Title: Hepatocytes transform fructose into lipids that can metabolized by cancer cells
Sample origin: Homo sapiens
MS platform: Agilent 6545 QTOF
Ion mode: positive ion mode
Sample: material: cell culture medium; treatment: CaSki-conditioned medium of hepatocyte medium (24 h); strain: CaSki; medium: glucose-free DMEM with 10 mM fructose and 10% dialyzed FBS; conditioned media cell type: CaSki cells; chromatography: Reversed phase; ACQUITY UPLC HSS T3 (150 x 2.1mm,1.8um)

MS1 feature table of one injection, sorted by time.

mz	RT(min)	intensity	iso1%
228.2	4.61	3.2e2	-
456.2	4.61	2.7e2	-
573.4	4.61	4.8e2	-
1342.7	4.61	3.1e2	-
293.1	4.61	2.8e2	-
1518.6	4.62	2.7e2	-
936.6	4.65	3.7e2	-
814.8	4.65	3.4e2	-
655.3	4.66	5.5e2	-
563.3	4.66	3.8e2	-
573.9	4.66	3.6e2	-
390.9	4.66	3.8e2	-
1144.7	4.67	5.6e2	-
764.8	4.67	2.4e2	-
513.4	4.70	4.0e2	-
716.4	4.71	3.7e2	-
1040.6	4.71	3.5e2	-
557.4	4.74	5.4e2	-
704.9	4.74	3.0e2	-
279.3	4.75	5.6e2	-
1474.7	4.75	2.9e2	-
786.8	4.76	3.8e2	-
1496.6	4.77	3.6e2	-
610.8	4.77	2.9e2	-
513.4	4.78	5.1e2	-
638.8	4.78	3.9e2	-
1166.7	4.78	3.4e2	-
936.6	4.78	2.8e2	-
502.4	4.79	3.9e2	-
672.4	4.79	3.0e2	-
996.6	4.80	4.1e2	75
764.8	4.80	3.0e2	-
484.4	4.81	3.7e2	-
864.5	4.82	3.0e2	-
513.4	4.86	5.7e2	-
814.8	4.86	3.8e2	-
333.0	4.90	3.7e2	-
566.8	4.90	2.9e2	-
469.4	4.91	4.1e2	-
952.6	4.92	5.0e2	52
